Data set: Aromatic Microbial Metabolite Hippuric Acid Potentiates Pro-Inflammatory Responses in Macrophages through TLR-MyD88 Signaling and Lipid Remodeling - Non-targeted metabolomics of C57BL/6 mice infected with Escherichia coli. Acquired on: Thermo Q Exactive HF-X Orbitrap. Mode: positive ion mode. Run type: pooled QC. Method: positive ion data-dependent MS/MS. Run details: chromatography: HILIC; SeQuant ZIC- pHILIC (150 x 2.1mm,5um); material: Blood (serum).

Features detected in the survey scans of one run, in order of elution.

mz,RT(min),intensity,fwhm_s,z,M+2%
235.166,6.01,3.0e6,13,-,-
204.099,6.01,1.6e6,7,-,-
132.099,6.01,9.0e5,7,-,-
118.101,6.01,7.5e5,13,-,-
462.147,6.01,5.6e5,8,-,-
119.084,6.02,4.6e6,20,-,-
117.714,6.02,2.5e6,7,-,-
118.461,6.02,2.5e6,9,-,-
204.146,6.02,1.4e6,4,-,-
59.073,6.02,1.1e6,8,-,-
193.155,6.02,9.8e5,13,-,-
204.128,6.03,6.3e6,11,-,-
58.065,6.03,2.2e6,21,-,-
496.341,6.03,1.9e6,5,-,-
202.212,6.03,1.8e6,15,-,-
320.182,6.03,5.6e5,16,-,-
536.166,6.03,5.6e5,31,-,-
240.181,6.03,4.7e5,15,-,-
315.159,6.03,3.9e5,4,-,-
72.081,6.03,3.5e5,9,-,-
204.116,6.05,2.4e6,9,-,-
204.132,6.05,1.8e6,11,-,-
207.131,6.05,6.1e5,14,-,-
217.192,6.05,4.4e5,74,-,-
51.030,6.06,6.9e6,19,-,-
129.105,6.06,1.1e6,7,-,-
114.055,6.06,5.5e5,21,-,-
321.202,6.07,1.0e6,12,-,-
58.065,6.07,8.4e5,19,-,-
132.090,6.07,6.8e5,16,-,-
129.091,6.07,5.6e5,12,-,-
150.078,6.07,4.3e5,13,-,-
127.112,6.07,3.3e5,5,-,-
51.030,6.08,5.4e6,19,-,-
145.050,6.08,1.9e6,19,-,-
120.093,6.08,1.8e6,19,-,-
111.067,6.08,4.3e5,15,-,-
236.169,6.08,4.3e5,14,-,-
288.192,6.10,5.5e5,12,-,-
180.160,6.10,5.4e5,134,-,-
124.898,6.10,5.3e5,7,-,-
218.113,6.10,5.2e5,25,-,-
126.896,6.10,4.9e5,22,-,-
205.121,6.11,2.5e6,18,-,-
204.131,6.11,2.4e6,15,-,-
204.148,6.11,1.8e6,9,-,-
204.114,6.11,1.3e6,13,-,-
204.141,6.11,1.1e6,8,-,-
51.281,6.11,5.8e5,19,-,-
98.097,6.11,3.2e5,17,-,-
132.099,6.12,1.7e6,9,-,-
138.116,6.12,9.3e5,14,-,-
156.981,6.12,6.9e5,67,-,-
51.281,6.12,6.4e5,19,-,-
428.276,6.12,4.8e5,18,-,-
162.055,6.12,4.4e5,21,-,-
59.073,6.12,4.0e5,19,-,-
132.094,6.12,4.0e5,10,-,-
134.109,6.12,3.6e5,14,-,-
270.075,6.12,3.4e5,10,-,-
76.873,6.12,3.1e5,9,-,-
204.129,6.14,4.5e6,19,-,-
133.099,6.14,7.9e5,17,-,-
117.713,6.15,1.6e6,5,-,-
118.462,6.15,1.5e6,5,-,-
204.974,6.15,1.2e6,12,-,-
203.279,6.15,1.0e6,5,-,-
203.277,6.15,9.3e5,11,-,-
173.129,6.15,6.9e5,15,-,-
132.545,6.15,4.6e5,9,-,-
131.661,6.15,4.1e5,6,-,-
228.124,6.15,3.9e5,10,-,-
399.251,6.15,3.4e5,17,-,-
223.035,6.15,3.1e5,14,-,-
370.234,6.16,5.6e5,17,-,-
313.176,6.16,4.5e5,50,-,-
154.084,6.16,3.8e5,12,-,-
120.066,6.16,3.6e5,10,-,-
139.123,6.17,3.0e6,10,1,-
129.105,6.17,7.6e5,4,-,-
151.112,6.17,4.5e5,11,-,-
59.061,6.19,1.2e6,15,-,-
126.055,6.19,4.1e5,6,-,-
126.066,6.19,4.0e5,15,-,-
198.008,6.19,3.2e5,16,-,-
118.089,6.20,4.7e6,6,-,-
172.117,6.20,1.1e6,108,-,-
208.061,6.20,5.8e5,25,-,-
240.143,6.20,5.6e5,89,-,-
283.176,6.20,4.7e5,16,-,-
192.135,6.23,3.5e5,14,-,-
239.128,6.23,3.0e5,16,-,-
162.076,6.24,8.7e5,20,-,-
147.056,6.24,3.3e5,22,-,-
146.981,6.25,7.8e5,33,-,-
112.087,6.25,6.2e5,66,-,-
186.113,6.25,4.6e5,18,-,-
239.106,6.25,3.5e5,5,-,-
130.087,6.27,7.0e6,11,1,-
118.097,6.27,1.1e6,8,-,-
137.081,6.27,5.8e5,10,-,-
203.123,6.27,5.3e5,19,-,-
129.105,6.27,4.5e5,5,-,-
137.046,6.28,2.8e6,16,1,-
173.081,6.28,9.7e5,23,-,-
212.090,6.28,8.5e5,4,-,-
110.072,6.28,3.4e5,21,-,-
210.080,6.28,3.4e5,28,-,-
118.084,6.30,2.2e6,13,-,-
84.081,6.30,8.7e5,24,-,-
269.089,6.30,6.0e5,12,-,-
196.081,6.32,6.8e5,103,-,-
141.114,6.34,6.4e6,45,-,-
202.119,6.34,5.3e6,17,-,-
151.097,6.35,5.5e6,15,-,-
284.197,6.35,2.4e6,100,-,-
147.077,6.35,1.5e6,45,-,-
199.064,6.35,1.0e6,14,-,-
118.095,6.35,6.5e5,6,-,-
156.991,6.35,4.5e5,19,-,-
149.024,6.36,7.3e6,12,-,-
92.110,6.36,7.0e6,20,-,-
152.129,6.36,3.1e6,187,-,-
315.159,6.36,5.2e5,51,-,-
218.139,6.38,1.3e6,22,-,-
118.077,6.38,8.0e5,4,-,-
144.983,6.39,1.9e6,30,-,-
520.341,6.39,1.3e6,5,-,-
496.341,6.39,1.2e6,6,1,-
524.372,6.39,4.8e5,8,-,-
522.357,6.39,3.2e5,6,-,-
132.114,6.40,4.6e5,7,-,-
184.181,6.40,3.2e5,35,-,-
126.055,6.40,3.0e5,3,-,-
118.076,6.42,5.7e5,4,-,-
229.144,6.42,3.0e5,60,-,-
130.087,6.43,5.4e6,11,-,-
235.081,6.43,3.1e5,49,-,-
122.082,6.45,2.5e6,82,-,-
193.095,6.45,5.1e5,49,-,-
343.190,6.45,4.7e5,18,-,-
369.009,6.45,3.2e5,16,-,-
92.111,6.46,7.7e6,9,-,-
141.114,6.46,6.0e6,6,-,-
88.076,6.46,4.7e6,34,-,-
212.090,6.46,7.6e5,20,-,-
94.065,6.46,7.2e5,23,-,-
69.070,6.47,9.9e5,13,-,-
118.077,6.47,5.4e5,5,-,-
153.041,6.47,3.3e5,23,-,-
151.097,6.49,4.8e6,31,-,-
209.093,6.50,4.5e6,16,1,4
133.032,6.50,2.2e6,4,-,-
192.066,6.50,7.7e5,14,-,-
213.124,6.50,4.7e5,46,-,-
159.077,6.50,3.4e5,20,-,-
137.081,6.51,5.1e5,12,-,-
142.117,6.51,4.4e5,69,-,-
132.114,6.51,4.3e5,9,-,-
218.114,6.53,7.9e5,24,-,-
187.058,6.53,5.3e5,11,-,-
100.051,6.53,4.4e5,13,-,-
231.075,6.53,4.3e5,17,-,-
126.055,6.53,3.5e5,7,-,-
132.107,6.53,3.1e5,13,-,-
210.134,6.54,5.5e5,15,-,-
176.129,6.54,5.1e5,16,-,-
291.032,6.54,3.6e5,11,-,-
387.177,6.54,3.5e5,27,-,-
138.052,6.54,3.1e5,11,-,-
138.054,6.55,9.3e5,4,-,-
136.076,6.55,4.7e5,21,-,-
132.106,6.57,7.7e5,11,-,-
182.103,6.57,5.1e5,12,-,-
496.341,6.58,1.7e6,3,-,-
520.341,6.58,1.1e6,3,-,-
152.055,6.60,2.9e6,5,-,-
195.088,6.60,9.5e5,82,-,-
212.090,6.60,8.5e5,25,-,-
318.192,6.60,7.0e5,9,-,-
201.088,6.60,5.3e5,20,-,-
126.055,6.60,3.4e5,4,-,-
141.114,6.61,5.6e6,7,-,-
222.126,6.61,6.5e5,23,-,-
150.055,6.61,4.6e5,4,-,-
659.337,6.61,3.3e5,10,-,-
250.051,6.65,6.8e5,52,-,-
126.055,6.65,3.8e5,3,-,-
162.113,6.65,3.3e5,21,-,-
239.140,6.66,3.6e6,197,-,-
316.176,6.66,5.9e5,10,-,-
140.144,6.66,4.9e5,20,-,-
234.078,6.68,3.4e6,124,-,-
138.049,6.68,2.9e6,7,-,-
202.181,6.68,1.7e6,16,1,-
130.062,6.68,8.5e5,12,-,-
139.123,6.69,3.1e6,23,-,-
157.061,6.69,1.2e6,31,-,-
224.113,6.69,1.1e6,14,-,-
111.056,6.69,4.8e5,49,-,-
286.115,6.69,4.0e5,17,-,-
212.090,6.71,9.5e5,16,-,-
61.011,6.71,3.2e5,16,-,-
141.114,6.72,5.4e6,3,-,-
212.099,6.72,2.7e6,3,-,-
151.058,6.72,8.6e5,17,-,-
88.076,6.73,4.7e6,16,-,-
138.049,6.73,3.9e6,11,-,-
146.027,6.73,9.5e5,12,-,-
102.038,6.73,6.9e5,14,-,-
125.108,6.73,3.5e5,58,-,-
151.062,6.75,6.7e6,12,1,4
148.043,6.75,5.7e6,12,1,5
155.069,6.75,1.2e6,16,-,-
56.050,6.75,4.3e5,15,-,-
226.108,6.75,3.2e5,44,-,-
257.153,6.76,3.2e6,29,-,-
697.212,6.76,1.1e6,21,1,27
222.098,6.76,8.4e5,30,-,-
172.041,6.76,4.0e5,10,-,-
194.023,6.76,3.9e5,16,-,-
107.066,6.76,3.1e5,16,-,-
141.114,6.77,5.0e6,17,-,-
190.108,6.77,4.9e6,47,1,-
102.055,6.77,1.4e6,18,-,-
154.057,6.77,1.3e6,16,-,-
109.064,6.77,1.2e6,17,-,-
158.068,6.77,1.1e6,18,-,-
201.053,6.77,9.3e5,17,-,-
87.027,6.77,5.2e5,19,-,-
175.072,6.79,3.0e6,10,-,-
166.054,6.79,5.2e5,17,-,-
190.108,6.82,5.5e6,21,1,-
496.341,6.82,2.1e6,4,-,-
520.340,6.82,1.1e6,4,-,-
88.076,6.83,4.7e6,15,-,-
139.051,6.83,2.8e6,20,-,-
212.099,6.83,2.3e6,7,-,-
188.129,6.83,1.8e6,14,1,-
150.062,6.83,6.4e5,7,-,-
173.093,6.83,5.1e5,22,-,-
119.086,6.83,3.0e5,4,-,-
210.197,6.86,3.1e5,6,-,-
159.092,6.87,2.6e6,4,-,-
106.075,6.87,6.9e5,13,-,-
455.181,6.87,4.5e5,12,-,-
249.185,6.87,3.5e5,26,-,-
220.130,6.89,1.3e6,14,1,-
487.179,6.89,1.3e6,9,1,-
104.079,6.89,5.2e5,8,-,-
244.080,6.89,3.6e5,23,-,-
267.156,6.90,6.6e5,37,-,-
144.066,6.90,5.9e5,54,-,-
258.157,6.90,3.8e5,35,-,-
105.074,6.91,7.2e6,11,-,-
175.072,6.91,5.7e6,7,1,-
189.074,6.91,2.9e6,4,-,-
158.045,6.91,2.0e6,9,-,-
155.011,6.91,8.7e5,24,-,-
212.089,6.92,1.0e6,7,-,-
88.040,6.92,4.5e5,11,-,-
104.063,6.92,4.5e5,9,-,-
104.077,6.92,4.0e5,10,-,-
200.069,6.92,3.6e5,14,-,-
104.064,6.92,3.2e5,10,-,-
204.135,6.94,4.7e6,11,1,-
261.145,6.94,4.5e6,7,1,-
58.065,6.94,1.3e6,15,-,-
104.073,6.94,1.2e6,7,-,-
186.077,6.94,7.9e5,34,-,-
266.075,6.94,7.9e5,11,-,-
136.043,6.94,5.8e5,20,-,-
283.127,6.94,3.6e5,7,-,-
139.123,6.95,3.6e6,70,-,-
204.087,6.95,1.8e6,37,-,-
119.016,6.95,1.1e6,22,-,-
104.073,6.95,1.1e6,9,-,-
190.083,6.95,3.8e5,10,-,-
122.097,6.95,3.3e5,45,-,-
496.341,6.97,2.0e6,7,-,-
520.341,6.97,1.2e6,7,-,-
98.984,6.97,6.2e5,41,-,-
524.372,6.97,6.1e5,5,-,-
267.059,6.99,1.4e6,12,1,-
209.056,6.99,6.5e5,13,-,-
304.176,6.99,5.5e5,8,-,-
188.065,6.99,4.3e5,12,-,-
143.073,6.99,4.2e5,5,-,-
245.077,7.01,2.4e6,12,1,-
205.092,7.01,8.8e5,8,-,-
126.055,7.01,5.1e5,24,-,-
155.046,7.01,4.3e5,12,-,-
212.072,7.01,3.4e5,11,-,-
290.135,7.01,3.3e5,11,-,-
156.150,7.01,3.0e5,13,-,-
177.087,7.02,3.5e5,9,-,-
295.129,7.04,3.6e6,8,1,-
118.065,7.04,3.4e6,16,1,-
91.055,7.04,1.6e6,71,-,-
212.090,7.04,1.3e6,16,-,-
205.092,7.04,1.2e6,8,-,-
188.066,7.04,8.0e5,9,-,-
145.085,7.04,4.4e5,13,-,-
205.105,7.04,4.0e5,6,-,-
160.089,7.04,3.2e5,12,-,-
159.088,7.04,3.1e5,11,-,-
205.075,7.04,3.0e5,7,-,-
149.024,7.05,6.7e6,5,-,-
170.060,7.05,1.6e6,13,1,-
160.076,7.05,8.5e5,16,-,-
212.070,7.05,3.7e5,8,-,-
308.161,7.05,3.7e5,17,-,-
135.102,7.06,7.3e6,15,-,-
195.123,7.06,3.2e6,11,-,-
206.095,7.06,1.0e6,14,-,-
142.066,7.06,6.3e5,13,-,-
416.186,7.06,5.2e5,14,-,-
132.081,7.08,3.8e6,12,1,-
130.066,7.08,2.7e6,10,-,-
243.054,7.08,1.6e6,16,1,10
221.093,7.08,1.4e6,13,-,-
51.274,7.08,1.4e6,14,-,-
51.274,7.08,1.1e6,14,-,-
189.068,7.08,4.3e5,9,-,-
218.093,7.08,4.0e5,12,-,-
296.994,7.08,3.2e5,11,-,-
133.061,7.09,5.7e6,7,-,-
409.188,7.09,3.6e6,12,1,-
157.076,7.09,1.9e6,12,-,-
134.118,7.09,7.8e5,28,-,-
280.151,7.09,6.0e5,9,-,-
431.170,7.09,5.6e5,12,1,-
219.077,7.09,5.5e5,14,-,-
213.093,7.09,5.0e5,45,-,-
651.147,7.09,4.8e5,25,-,-
158.060,7.09,3.2e5,16,-,-
146.060,7.10,7.3e6,13,-,-
141.114,7.10,4.2e6,37,-,-
127.051,7.10,3.4e6,7,1,-
250.156,7.10,7.6e5,14,-,-
74.024,7.10,4.2e5,12,-,-
182.049,7.10,3.7e5,8,-,-
208.181,7.10,3.2e5,17,-,-
88.076,7.12,4.6e6,21,-,-
144.081,7.12,3.7e6,14,-,-
175.087,7.12,9.8e5,12,-,-
158.084,7.12,8.6e5,14,-,-
143.073,7.12,6.0e5,11,-,-
117.058,7.12,5.0e5,12,-,-
205.106,7.12,4.2e5,9,-,-
174.161,7.12,4.0e5,18,-,-
205.122,7.12,3.3e5,11,-,-
188.092,7.12,3.1e5,17,-,-
149.024,7.13,7.1e6,8,-,-
148.097,7.13,5.8e6,6,1,-
249.062,7.13,1.6e6,17,-,-
205.093,7.13,1.1e6,6,-,-
496.341,7.13,7.9e5,5,-,-
520.341,7.13,6.3e5,6,-,-
183.150,7.13,4.6e5,35,-,-
72.081,7.15,6.4e6,4,-,-
167.155,7.15,5.7e6,11,-,-
205.093,7.15,1.0e6,11,-,-
188.067,7.15,7.6e5,11,-,-
147.064,7.15,6.1e5,15,-,-
215.095,7.15,5.4e5,75,-,-
126.055,7.16,3.7e5,3,-,-
217.155,7.16,3.6e5,9,-,-
214.102,7.16,3.1e5,45,-,-
176.129,7.17,9.4e5,13,-,-
212.120,7.17,4.5e5,36,-,-
196.097,7.17,4.2e5,13,-,-
58.065,7.17,3.1e5,7,-,-
213.095,7.19,8.7e5,72,-,-
143.082,7.19,7.9e5,15,-,-
152.057,7.19,3.0e5,11,-,-
214.091,7.20,7.6e6,102,-,-
53.024,7.20,1.2e6,153,-,-
162.076,7.20,9.1e5,7,-,-
198.124,7.20,8.8e5,12,-,-
339.346,7.20,5.1e5,4,-,-
118.094,7.20,5.0e5,14,-,-
334.187,7.20,4.6e5,10,-,-
119.086,7.20,3.3e5,16,-,-
95.086,7.21,3.2e5,56,-,-
90.055,7.23,3.4e6,4,-,-
149.024,7.24,7.0e6,5,-,-
84.081,7.24,2.5e6,10,-,-
159.066,7.24,3.8e5,7,-,-
53.023,7.25,1.6e6,146,-,-
188.103,7.25,4.4e5,14,-,-
212.071,7.25,4.4e5,16,-,-
196.064,7.25,3.5e5,11,-,-
160.097,7.27,2.1e6,15,-,-
73.084,7.27,9.6e5,10,-,-
123.097,7.27,6.1e5,9,-,-
345.093,7.27,4.4e5,8,-,-
77.091,7.28,2.2e6,10,-,-
163.145,7.28,3.8e5,14,-,-
212.099,7.30,2.9e6,4,-,-
